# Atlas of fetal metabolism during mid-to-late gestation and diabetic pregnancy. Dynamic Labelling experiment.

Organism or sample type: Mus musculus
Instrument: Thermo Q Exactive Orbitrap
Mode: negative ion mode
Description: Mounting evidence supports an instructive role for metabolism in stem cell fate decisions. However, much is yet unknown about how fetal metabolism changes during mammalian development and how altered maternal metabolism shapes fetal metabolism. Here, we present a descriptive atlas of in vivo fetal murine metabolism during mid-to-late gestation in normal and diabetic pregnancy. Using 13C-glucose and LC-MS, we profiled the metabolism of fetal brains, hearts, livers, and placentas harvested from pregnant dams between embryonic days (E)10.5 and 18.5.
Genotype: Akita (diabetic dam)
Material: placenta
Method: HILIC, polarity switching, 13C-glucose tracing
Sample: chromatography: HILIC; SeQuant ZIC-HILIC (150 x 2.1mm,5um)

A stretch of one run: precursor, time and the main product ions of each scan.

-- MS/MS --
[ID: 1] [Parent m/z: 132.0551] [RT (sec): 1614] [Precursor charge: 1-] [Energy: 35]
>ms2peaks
68.9941 : 105;
106.0399 : 90;
112.9844 : 73;
114.8849 : 73;
115.9191 : 999

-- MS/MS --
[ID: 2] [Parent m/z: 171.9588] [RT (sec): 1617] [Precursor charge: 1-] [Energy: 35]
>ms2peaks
51.3079 : 129;
51.5245 : 121;
52.0863 : 147;
56.8143 : 157;
65.9946 : 999;
67.8097 : 143;
72.1229 : 165

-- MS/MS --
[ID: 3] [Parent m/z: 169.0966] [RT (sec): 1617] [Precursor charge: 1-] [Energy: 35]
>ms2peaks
65.9384 : 20;
71.0123 : 46;
113.9692 : 21;
125.0959 : 34;
133.9081 : 25;
169.0968 : 999

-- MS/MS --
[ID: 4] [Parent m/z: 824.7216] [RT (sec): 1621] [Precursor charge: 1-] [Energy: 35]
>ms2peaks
188.9379 : 340;
206.9494 : 178;
400.8690 : 160;
506.8303 : 339;
612.7945 : 999;
639.4493 : 159;
710.7700 : 187;
718.7536 : 203;
777.0447 : 159

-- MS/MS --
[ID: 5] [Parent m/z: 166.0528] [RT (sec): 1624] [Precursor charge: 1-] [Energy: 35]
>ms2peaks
79.9558 : 358;
80.9637 : 29;
166.0529 : 999

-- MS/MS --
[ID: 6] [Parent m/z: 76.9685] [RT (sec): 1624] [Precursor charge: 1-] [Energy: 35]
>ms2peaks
59.9657 : 10;
76.9685 : 999

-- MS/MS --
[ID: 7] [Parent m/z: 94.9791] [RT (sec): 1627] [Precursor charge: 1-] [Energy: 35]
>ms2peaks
76.9685 : 999;
94.9791 : 722

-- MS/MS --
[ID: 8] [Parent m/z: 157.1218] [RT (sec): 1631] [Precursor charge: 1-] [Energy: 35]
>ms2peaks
63.9861 : 20;
113.0590 : 107;
115.0273 : 23;
122.8571 : 22;
157.1219 : 999

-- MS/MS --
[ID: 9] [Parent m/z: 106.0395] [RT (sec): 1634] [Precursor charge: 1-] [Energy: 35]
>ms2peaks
61.7245 : 34;
63.6553 : 36;
64.0177 : 96;
65.0131 : 103;
71.3671 : 37;
106.0395 : 999

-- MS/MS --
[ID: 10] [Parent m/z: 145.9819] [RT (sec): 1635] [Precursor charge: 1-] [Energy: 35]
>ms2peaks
57.7910 : 843;
59.7848 : 777;
65.9944 : 948;
70.2407 : 845;
70.5503 : 921;
78.9885 : 820;
88.7212 : 944;
98.4383 : 995;
110.1838 : 999;
133.3653 : 916

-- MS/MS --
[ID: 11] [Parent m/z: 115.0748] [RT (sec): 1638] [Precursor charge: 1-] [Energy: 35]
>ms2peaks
59.9838 : 192;
62.9954 : 50;
71.0124 : 215;
71.0488 : 217;
73.0398 : 55;
86.0709 : 45;
87.0546 : 51;
115.0749 : 999

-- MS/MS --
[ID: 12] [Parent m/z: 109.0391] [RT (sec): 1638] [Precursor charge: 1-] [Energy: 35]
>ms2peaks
55.1477 : 815;
56.1652 : 774;
56.2552 : 820;
57.8657 : 787;
70.6367 : 999;
74.8556 : 976;
80.5872 : 862;
87.9436 : 955

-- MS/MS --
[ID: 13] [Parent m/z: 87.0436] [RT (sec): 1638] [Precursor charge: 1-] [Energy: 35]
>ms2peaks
50.5396 : 39;
55.1955 : 39;
71.6733 : 47;
87.0435 : 999

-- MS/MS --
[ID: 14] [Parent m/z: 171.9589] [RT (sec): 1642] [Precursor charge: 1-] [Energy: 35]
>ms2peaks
53.2864 : 169;
65.9946 : 999;
72.5311 : 197;
92.2318 : 247;
115.1095 : 206

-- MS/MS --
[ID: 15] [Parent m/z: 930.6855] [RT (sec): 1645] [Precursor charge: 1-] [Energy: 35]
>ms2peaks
95.9269 : 259;
230.7758 : 295;
419.4571 : 305;
612.7957 : 619;
718.7607 : 999;
769.1152 : 348

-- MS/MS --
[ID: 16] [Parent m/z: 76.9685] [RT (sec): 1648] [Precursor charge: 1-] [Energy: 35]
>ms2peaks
59.9659 : 6;
76.9685 : 999

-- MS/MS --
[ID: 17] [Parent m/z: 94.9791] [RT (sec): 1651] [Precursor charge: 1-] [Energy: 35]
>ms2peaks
76.9685 : 999;
94.9791 : 755

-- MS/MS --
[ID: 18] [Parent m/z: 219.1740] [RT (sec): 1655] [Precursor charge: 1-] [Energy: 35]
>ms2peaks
68.2115 : 10;
181.2241 : 11;
219.1741 : 999

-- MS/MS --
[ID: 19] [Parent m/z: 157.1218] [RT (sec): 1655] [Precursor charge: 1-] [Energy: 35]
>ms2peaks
100.9641 : 31;
113.0593 : 99;
129.0537 : 26;
134.9716 : 34;
157.1219 : 999

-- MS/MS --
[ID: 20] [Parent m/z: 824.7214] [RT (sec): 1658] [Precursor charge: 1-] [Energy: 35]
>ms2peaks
157.0341 : 147;
188.9381 : 208;
206.9496 : 193;
364.1794 : 203;
506.8278 : 482;
612.7911 : 999;
718.7664 : 228

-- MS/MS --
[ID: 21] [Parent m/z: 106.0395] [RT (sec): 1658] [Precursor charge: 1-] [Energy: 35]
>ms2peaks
57.7853 : 25;
60.7087 : 26;
62.1198 : 25;
64.0178 : 107;
65.0129 : 147;
78.4450 : 32;
79.6435 : 33;
106.0395 : 999

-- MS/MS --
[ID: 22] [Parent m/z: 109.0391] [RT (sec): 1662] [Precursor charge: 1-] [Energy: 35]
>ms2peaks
51.5214 : 509;
77.8307 : 671;
84.3486 : 643;
91.1856 : 999

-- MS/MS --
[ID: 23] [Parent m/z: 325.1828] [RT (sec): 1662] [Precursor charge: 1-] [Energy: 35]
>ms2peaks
124.0930 : 25;
183.0106 : 69;
216.0057 : 29;
227.7562 : 26;
325.1827 : 999

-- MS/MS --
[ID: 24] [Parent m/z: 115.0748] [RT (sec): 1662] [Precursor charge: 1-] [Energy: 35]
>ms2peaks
59.9837 : 148;
71.0122 : 273;
71.0486 : 177;
91.0903 : 39;
115.0747 : 999

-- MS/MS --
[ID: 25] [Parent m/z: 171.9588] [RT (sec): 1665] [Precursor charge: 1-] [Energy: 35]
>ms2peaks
65.9946 : 999;
78.8867 : 174;
118.8334 : 198;
145.1061 : 209

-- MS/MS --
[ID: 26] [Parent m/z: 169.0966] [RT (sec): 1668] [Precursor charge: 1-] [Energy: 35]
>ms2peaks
60.9373 : 19;
71.0123 : 67;
75.9450 : 19;
82.0285 : 30;
111.1146 : 21;
125.0960 : 51;
169.0968 : 999

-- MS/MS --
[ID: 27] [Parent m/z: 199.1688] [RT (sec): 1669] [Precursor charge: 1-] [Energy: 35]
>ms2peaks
124.0336 : 51;
128.9953 : 116;
129.9416 : 52;
199.1687 : 999

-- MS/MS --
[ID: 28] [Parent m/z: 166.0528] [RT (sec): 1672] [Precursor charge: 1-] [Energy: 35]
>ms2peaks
79.9558 : 354;
80.9637 : 30;
166.0528 : 999

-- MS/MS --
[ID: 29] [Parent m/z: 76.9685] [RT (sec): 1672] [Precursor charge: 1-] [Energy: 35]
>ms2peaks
59.9657 : 8;
76.9685 : 999

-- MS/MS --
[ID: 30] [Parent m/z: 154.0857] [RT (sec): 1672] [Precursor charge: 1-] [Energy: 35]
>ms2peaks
53.8370 : 86;
66.7064 : 92;
68.3180 : 85;
118.7709 : 99;
143.9424 : 103;
152.0754 : 106;
154.0854 : 999

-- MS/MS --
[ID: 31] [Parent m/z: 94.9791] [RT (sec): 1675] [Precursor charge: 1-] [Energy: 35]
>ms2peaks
76.9685 : 999;
94.9790 : 744

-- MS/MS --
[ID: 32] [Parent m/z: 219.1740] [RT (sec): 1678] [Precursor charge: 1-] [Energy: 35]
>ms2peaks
88.2324 : 10;
91.1847 : 13;
99.0933 : 10;
163.4332 : 12;
219.1742 : 999

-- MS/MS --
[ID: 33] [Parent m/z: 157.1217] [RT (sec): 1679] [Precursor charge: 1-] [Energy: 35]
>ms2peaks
93.9527 : 19;
113.0592 : 97;
134.9716 : 25;
157.1219 : 999
